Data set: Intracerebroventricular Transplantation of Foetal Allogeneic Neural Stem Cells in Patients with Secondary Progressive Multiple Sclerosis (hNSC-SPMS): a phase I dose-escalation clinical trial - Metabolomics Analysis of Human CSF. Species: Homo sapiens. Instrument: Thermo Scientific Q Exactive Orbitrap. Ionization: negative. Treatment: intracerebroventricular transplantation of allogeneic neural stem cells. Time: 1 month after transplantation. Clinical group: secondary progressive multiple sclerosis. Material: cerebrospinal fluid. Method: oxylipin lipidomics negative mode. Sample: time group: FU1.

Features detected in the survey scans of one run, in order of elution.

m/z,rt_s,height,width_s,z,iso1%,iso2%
138.0662,57,8.5e4,66,-,-,-
205.8394,57,6.6e4,11,-,-,-
170.8701,57,4.0e4,14,-,-,-
110.0428,57,3.5e4,66,-,-,-
172.8672,57,2.5e4,6,-,-,-
189.9565,58,7.0e4,47,-,-,-
363.8810,58,3.0e4,10,-,-,-
227.0935,58,2.3e4,3,-,-,-
170.9435,58,2.3e4,2,-,-,-
161.9613,58,1.6e5,41,-,-,-
290.9403,58,5.6e4,38,-,-,-
257.0755,58,3.1e4,3,-,-,-
587.9789,59,3.7e4,18,-,-,-
660.0009,59,3.0e4,13,-,-,-
137.8914,59,2.5e4,16,-,-,-
185.0926,59,2.5e4,5,-,-,-
112.9981,59,2.3e4,3,-,-,-
188.8657,59,1.9e4,4,-,-,-
225.9155,59,6.7e4,17,-,-,-
162.0188,59,4.9e4,150,-,-,-
139.9071,59,4.6e4,33,-,-,-
136.0394,59,2.8e4,85,-,-,-
125.8988,59,2.3e4,2,-,-,-
227.9126,59,2.2e4,7,-,-,-
145.9663,60,5.5e4,38,-,-,-
200.9487,60,4.6e4,38,-,-,-
411.9591,60,3.5e4,3,-,-,-
262.9456,60,2.7e4,3,-,-,-
179.0709,60,2.0e4,3,-,-,-
647.1292,60,2.0e4,8,-,-,-
167.0194,60,1.7e5,4,-,-,-
126.0549,60,1.5e5,73,-,-,-
267.9291,60,1.2e5,29,-,-,-
357.9245,60,1.0e5,32,-,-,-
291.8854,60,7.5e4,4,-,-,-
136.9088,60,4.9e4,33,-,-,-
293.8828,60,4.5e4,4,-,-,-
316.9482,60,4.1e4,29,-,-,-
150.9879,60,3.6e4,4,-,-,-
307.9477,60,3.1e4,47,-,-,-
301.9141,60,2.9e4,2,-,-,-
139.0158,60,2.9e4,8,-,-,-
150.0120,60,2.4e4,3,-,-,-
280.9895,61,8.2e4,25,-,-,-
213.0490,61,4.7e4,14,-,-,-
379.9065,61,4.2e4,28,-,-,-
152.0820,61,3.9e4,66,-,-,-
213.0254,61,3.7e4,4,-,-,-
172.0972,61,3.0e4,8,-,-,-
363.8906,61,2.3e4,14,-,-,-
248.9606,61,8.8e4,28,-,-,-
136.9313,61,3.3e4,57,-,-,-
585.9820,62,4.6e4,14,-,-,-
156.9585,62,4.5e4,42,-,-,-
329.9014,62,4.1e4,72,-,-,-
141.0547,62,2.3e4,24,-,-,-
226.9659,62,2.1e4,9,-,-,-
180.8990,62,5.7e4,33,-,-,-
225.8972,62,2.9e4,32,-,-,-
125.8990,62,2.2e4,7,-,-,-
164.9265,63,1.2e5,49,-,-,-
335.9167,63,7.9e4,28,-,-,-
396.8914,63,2.5e4,5,-,-,-
447.8942,63,2.3e4,5,-,-,-
182.8960,63,2.2e4,4,-,-,-
122.0712,63,2.1e4,3,-,-,-
131.0351,63,9.2e4,4,-,-,-
397.8888,63,3.2e4,72,-,-,-
108.0555,63,2.1e4,4,-,-,-
310.9313,64,2.6e4,40,-,-,-
158.0815,64,4.9e4,6,-,-,-
125.0597,64,4.1e4,5,-,-,-
125.8985,64,2.5e4,5,-,-,-
179.0708,64,2.1e4,5,-,-,-
131.0353,65,1.0e5,5,-,-,-
151.0867,65,5.0e4,66,-,-,-
254.9266,65,3.5e4,56,-,-,-
237.0145,65,2.9e4,3,-,-,-
140.0581,65,2.5e4,62,-,-,-
122.0236,65,2.3e4,49,-,-,-
260.9165,65,2.2e4,5,-,-,-
183.0665,65,2.1e4,19,-,-,-
260.1156,65,1.9e4,5,-,-,-
185.0425,65,1.9e5,4,-,-,-
175.0137,65,1.5e5,4,-,-,-
229.0691,65,1.1e5,4,-,-,-
247.0138,65,5.8e4,4,-,-,-
383.9765,65,5.2e4,4,-,-,-
206.9513,65,3.8e4,4,-,-,-
257.1008,65,3.7e4,2,-,-,-
361.9947,65,3.4e4,3,-,-,-
209.9496,65,3.2e4,3,-,-,-
219.9786,65,2.8e4,2,-,-,-
175.9883,65,2.5e4,2,-,-,-
596.0108,65,2.3e4,7,-,-,-
195.0883,65,2.1e4,3,-,-,-
180.9233,65,2.1e4,4,-,-,-
177.0107,66,4.8e4,4,-,-,-
188.9858,66,2.9e4,4,-,-,-
259.9466,66,2.8e4,17,-,-,-
157.0974,66,2.4e4,4,-,-,-
261.9783,66,2.4e4,2,-,-,-
216.9803,66,2.8e4,3,-,-,-
243.0845,66,2.3e4,2,-,-,-
135.0666,66,2.5e4,22,-,-,-
251.1151,67,2.5e4,5,-,-,-
200.0935,67,2.3e4,11,-,-,-
169.0506,67,2.1e4,8,-,-,-
256.1207,67,2.1e4,5,-,-,-
339.9197,67,4.1e4,71,-,-,-
190.0617,67,2.6e4,13,-,-,-
172.0509,67,2.2e4,9,-,-,-
232.1202,67,2.2e4,15,-,-,-
176.0459,67,2.1e4,7,-,-,-
139.0867,67,2.0e4,4,-,-,-
186.1130,68,1.2e5,5,-,-,-
143.0703,68,1.0e5,148,-,-,-
136.8935,68,4.8e4,11,-,-,-
158.0351,68,2.2e4,4,-,-,-
116.0341,68,2.1e4,16,-,-,-
172.9906,68,1.1e5,7,-,-,-
187.0138,68,5.3e4,12,-,-,-
197.9019,68,3.0e4,61,-,-,-
198.0780,68,2.4e4,18,-,-,-
131.0353,69,1.0e5,6,-,-,-
108.0554,69,2.5e4,20,-,-,-
263.1041,69,4.8e4,5,-,-,-
212.1038,69,2.9e4,56,-,-,-
181.0716,69,2.4e4,5,-,-,-
155.0705,69,2.3e4,15,-,-,-
163.0507,69,2.2e4,8,-,-,-
117.0447,69,2.0e4,2,-,-,-
273.1359,69,1.9e4,5,-,-,-
186.9289,70,4.4e4,50,-,-,-
244.9976,70,3.6e4,6,-,-,-
171.9460,70,2.7e4,15,-,-,-
190.0729,70,2.6e4,14,-,-,-
170.8325,70,2.5e4,4,-,-,-
129.0449,70,2.3e4,15,-,-,-
209.1292,70,2.0e4,4,-,-,-
218.1044,70,2.0e4,10,-,-,-
326.9035,70,2.0e4,11,-,-,-
227.0933,70,2.3e4,31,-,-,-
205.0979,70,1.9e4,3,-,-,-
143.0340,71,2.4e4,10,-,-,-
125.8990,71,2.2e4,4,-,-,-
213.0774,71,2.6e4,24,-,-,-
259.0139,71,2.4e4,11,-,-,-
204.0888,71,2.0e4,4,-,-,-
242.1046,71,2.0e4,5,-,-,-
223.1198,72,2.4e4,11,-,-,-
122.0600,72,2.2e4,42,-,-,-
584.1395,72,2.1e4,7,-,-,-
156.9984,72,1.9e4,3,-,-,-
572.1128,72,2.2e4,4,-,-,-
121.0589,72,2.1e4,6,-,-,-
199.1084,72,2.0e4,4,-,-,-
177.0398,72,1.9e4,8,-,-,-
197.0426,72,8.2e4,12,-,-,-
226.0067,72,4.0e4,7,-,-,-
227.0040,72,3.0e4,6,-,-,-
297.9011,72,2.9e4,29,-,-,-
213.1130,72,2.1e4,16,-,-,-
257.1039,72,2.0e4,6,-,-,-
744.1409,72,2.0e4,2,-,-,-
225.0074,73,2.5e5,7,-,-,-
365.8882,73,3.1e4,27,-,-,-
241.0692,73,3.7e4,11,-,-,-
177.1027,73,1.9e4,5,-,-,-
275.1515,74,1.9e4,5,-,-,-
179.0708,75,2.3e4,23,-,-,-
262.9456,75,2.1e4,5,-,-,-
257.1759,75,1.9e4,8,-,-,-
123.9453,75,3.1e4,60,-,-,-
241.1194,75,3.5e4,63,-,-,-
132.0444,75,2.7e4,9,-,-,-
226.9659,75,2.0e4,17,-,-,-
260.9163,76,2.4e4,66,-,-,-
584.1390,76,2.4e4,25,-,-,-
660.0008,76,2.3e4,4,-,-,-
180.9120,76,2.1e4,3,-,-,-
125.8990,76,1.9e4,3,-,-,-
447.0827,77,2.0e4,2,-,-,-
236.1404,77,4.1e4,65,-,-,-
125.8984,77,2.1e4,8,-,-,-
128.0706,77,2.9e4,69,-,-,-
139.0158,77,2.0e4,12,-,-,-
152.9776,78,5.8e4,71,-,-,-
150.9819,78,4.0e4,50,-,-,-
184.0973,78,2.7e4,68,-,-,-
176.9979,78,2.2e4,17,-,-,-
131.0353,79,7.4e4,2,-,-,-
134.9869,79,2.2e4,11,-,-,-
248.9096,79,1.9e4,6,-,-,-
190.9279,79,1.5e5,63,-,-,-
255.1351,79,2.6e4,73,-,-,-
186.1130,79,1.7e5,6,-,-,-
102.9475,79,5.6e4,62,-,-,-
223.1086,79,2.1e4,37,-,-,-
231.0883,80,2.1e4,2,-,-,-
206.9723,80,4.1e4,61,-,-,-
155.8924,80,2.3e4,28,-,-,-
223.3757,80,2.0e4,5,-,-,-
744.1412,80,2.0e4,7,-,-,-
169.0975,81,6.4e4,70,-,-,-
136.8935,81,4.1e4,14,-,-,-
186.8650,81,2.0e4,16,-,-,-
323.8846,81,2.0e4,6,-,-,-
178.9771,81,1.8e5,60,-,-,-
131.0352,81,7.2e4,4,-,-,-
283.2646,81,2.1e4,3,-,-,-
396.8913,81,2.0e4,12,-,-,-
144.9584,82,4.0e4,71,-,-,-
181.8968,82,3.9e4,58,-,-,-
152.9036,82,2.2e4,29,-,-,-
146.9377,83,1.6e5,66,-,-,-
249.9783,83,3.5e4,26,-,-,-
205.8394,83,2.1e4,11,-,-,-
207.1135,83,2.9e4,72,-,-,-
241.8921,83,2.2e4,11,-,-,-
207.8364,83,2.1e4,9,-,-,-
211.1085,84,2.8e4,49,-,-,-
326.9035,84,2.0e4,7,-,-,-
140.0707,84,1.1e5,90,-,-,-
233.9466,84,3.8e4,61,-,-,-
157.0973,84,3.3e4,40,-,-,-
209.1292,84,2.6e4,36,-,-,-
598.0082,84,2.0e4,2,-,-,-
204.9931,84,2.0e4,6,-,-,-
335.9608,84,1.9e4,7,-,-,-
235.9261,85,1.4e5,68,-,-,-
163.0869,85,6.4e4,69,-,-,-
181.0613,85,2.0e4,6,-,-,-
164.8947,85,4.1e4,148,-,-,-
309.8567,85,2.3e4,12,-,-,-
229.8742,85,2.2e4,14,-,-,-
596.0105,85,2.8e4,15,-,-,-
152.0708,85,2.7e4,82,-,-,-
170.0815,85,2.3e4,27,-,-,-
261.9143,86,4.3e4,83,-,-,-
164.9563,86,5.5e4,66,-,-,-
146.0813,86,3.5e4,58,-,-,-
182.0816,87,3.7e4,136,-,-,-
154.0501,87,3.4e4,82,-,-,-
248.1406,87,2.8e4,71,-,-,-
180.9233,87,2.7e4,27,-,-,-
155.9019,87,2.4e4,42,-,-,-
174.8632,87,1.9e4,4,-,-,-
154.0864,87,5.3e4,148,-,-,-
146.9603,87,1.7e5,82,-,-,-
114.0742,87,2.3e4,23,-,-,-
177.1026,87,2.0e4,12,-,-,-
198.9359,88,2.5e4,58,-,-,-
275.1516,88,2.1e4,11,-,-,-
391.0733,88,2.1e4,24,-,-,-
431.1236,88,1.9e4,5,-,-,-
263.1517,88,1.9e4,7,-,-,-
256.1303,88,1.9e4,6,-,-,-
131.0354,88,7.9e4,7,-,-,-
153.1024,89,7.3e4,73,-,-,-
146.0238,89,2.6e4,11,-,-,-
172.0972,89,2.4e4,30,-,-,-
327.8620,89,2.4e4,6,-,-,-
199.1083,89,2.1e4,10,-,-,-
108.0442,89,5.9e4,69,-,-,-
196.8942,89,4.0e4,84,-,-,-
255.9528,89,3.3e4,7,-,-,-
221.1292,89,1.9e4,5,-,-,-
411.9590,89,1.5e5,6,1,17,-
155.0817,89,1.3e5,67,-,-,-
311.9429,89,1.2e5,7,-,-,-
312.9509,89,1.2e5,6,-,-,-
167.0194,89,9.7e4,7,-,-,-
291.8847,89,3.6e4,14,-,-,-
283.9480,89,3.1e4,6,-,-,-
347.9198,89,2.3e4,4,-,-,-
447.9179,89,2.0e4,4,-,-,-
213.0253,90,1.7e5,6,-,-,-
329.9535,90,1.1e5,6,-,-,-
315.9489,90,5.5e4,6,-,-,-
301.9140,90,5.0e4,7,-,-,-
300.9995,90,4.8e4,6,-,-,-
302.9957,90,4.1e4,7,-,-,-
188.9486,90,3.7e4,67,-,-,-
355.9691,90,3.7e4,7,-,-,-
403.9721,90,3.6e4,6,-,-,-
479.9704,90,3.4e4,4,-,-,-
225.1242,90,3.1e4,62,-,-,-
357.9485,90,6.0e4,7,-,-,-
328.9950,90,3.0e4,6,-,-,-
150.9879,90,2.4e4,3,-,-,-
156.9984,90,2.0e4,21,-,-,-
252.1356,91,2.2e4,19,-,-,-
284.9556,91,3.1e4,6,-,-,-
329.8590,91,2.1e4,6,-,-,-
223.3757,91,2.1e4,4,-,-,-
239.4456,91,2.0e4,2,-,-,-
139.0866,92,2.4e4,64,-,-,-
187.9411,92,2.3e4,128,-,-,-
143.0340,92,2.0e4,5,-,-,-
170.0928,92,4.0e4,60,-,-,-
264.1355,92,2.1e4,6,-,-,-
197.0927,93,5.0e4,68,-,-,-
210.1244,93,3.0e4,64,-,-,-
315.0588,93,2.2e4,14,-,-,-
140.0343,93,2.0e4,3,-,-,-
137.0458,93,1.9e4,6,-,-,-
141.0659,94,8.3e4,72,-,-,-
271.2282,94,2.1e4,27,-,-,-
191.0821,94,3.3e4,61,-,-,-
199.1083,94,2.2e4,6,-,-,-
204.9659,94,2.0e4,21,-,-,-
185.0424,94,2.1e4,11,-,-,-
250.1198,94,2.0e4,15,-,-,-
135.0189,94,1.9e4,5,-,-,-
132.0656,95,2.9e4,47,-,-,-
140.0819,95,2.8e4,64,-,-,-
177.1027,95,2.1e4,2,-,-,-
154.9952,95,2.0e4,13,-,-,-
220.1090,96,6.1e4,63,-,-,-
116.0341,96,2.6e4,37,-,-,-
225.8971,96,2.4e4,18,-,-,-
234.1247,96,3.2e4,66,-,-,-
153.0661,96,1.0e5,69,-,-,-
154.0976,96,3.5e4,67,-,-,-
174.8632,96,2.2e4,8,-,-,-
131.0703,97,1.4e5,36,-,-,-
167.0818,97,9.6e4,66,-,-,-
193.0977,97,3.9e4,65,-,-,-
156.0658,97,3.3e4,66,-,-,-
138.0550,97,1.2e5,65,-,-,-
168.0771,97,7.2e4,66,-,-,-
208.1088,97,6.9e4,63,-,-,-
209.0929,97,3.2e4,64,-,-,-
275.1516,97,2.2e4,5,-,-,-
125.0709,98,1.7e5,65,-,-,-
143.0816,98,3.1e4,55,-,-,-
309.8567,98,2.8e4,22,-,-,-
168.0659,98,2.5e4,77,-,-,-
136.8933,98,3.7e4,8,-,-,-
213.1241,98,1.9e4,7,-,-,-
197.0821,98,1.9e4,3,-,-,-
231.9315,98,3.2e4,145,-,-,-
307.8561,98,3.0e4,48,-,-,-
187.0064,99,8.6e4,12,-,-,-
185.0925,99,2.9e4,54,-,-,-
163.0506,99,2.5e4,28,-,-,-
127.0866,99,1.8e5,64,-,-,-
239.9030,99,6.2e4,52,-,-,-
124.0393,99,5.9e4,68,-,-,-
145.9298,99,4.0e4,64,-,-,-
171.0768,99,3.7e4,58,-,-,-
596.0104,99,2.4e4,16,-,-,-
323.8847,99,2.3e4,5,-,-,-
241.8921,99,2.3e4,20,-,-,-
365.8883,99,2.1e4,6,-,-,-
180.0772,100,6.6e4,63,-,-,-
179.0819,100,6.5e4,64,-,-,-
195.0771,100,4.0e4,58,-,-,-
136.8933,100,3.1e4,7,-,-,-
177.0663,100,3.7e4,63,-,-,-
232.1091,100,3.0e4,61,-,-,-
131.0432,100,2.1e4,4,-,-,-
114.0741,100,1.9e4,9,-,-,-
179.9356,100,8.1e4,57,-,-,-
160.0872,100,1.9e4,7,-,-,-
143.0453,101,9.0e4,72,-,-,-
131.0604,101,4.4e4,66,-,-,-
237.0992,101,2.6e4,24,-,-,-
327.9742,101,2.1e4,18,-,-,-
190.0617,102,2.7e4,26,-,-,-
231.9675,102,2.3e4,41,-,-,-
137.0710,102,1.7e5,73,-,-,-
207.9308,102,1.5e5,61,-,-,-
161.8932,102,4.5e4,149,-,-,-
183.9123,102,4.0e4,46,-,-,-
129.0658,102,3.8e4,55,-,-,-
218.0933,102,3.6e4,63,-,-,-
310.8546,102,3.3e4,50,-,-,-
200.0825,102,2.4e4,10,-,-,-
213.0881,102,2.1e4,10,-,-,-
252.1355,102,1.9e4,9,-,-,-
182.0929,102,7.6e4,63,-,-,-
151.0392,102,4.1e4,12,-,-,-
198.0880,102,3.7e4,59,-,-,-
224.1039,102,3.2e4,61,-,-,-
195.0883,102,2.5e4,17,-,-,-
202.9645,102,1.9e4,5,-,-,-
229.0685,102,1.9e4,3,-,-,-
172.0509,103,2.6e4,25,-,-,-
135.0190,103,2.0e4,15,-,-,-
192.0773,103,6.3e4,65,-,-,-
297.9010,103,2.7e4,28,-,-,-
229.8742,103,2.0e4,4,-,-,-
196.1087,104,5.5e4,63,-,-,-
214.0733,104,2.5e4,17,-,-,-
136.0158,104,2.3e4,6,-,-,-
149.0540,104,1.9e4,5,-,-,-
233.1043,104,5.2e4,64,-,-,-
168.1135,104,4.6e4,63,-,-,-
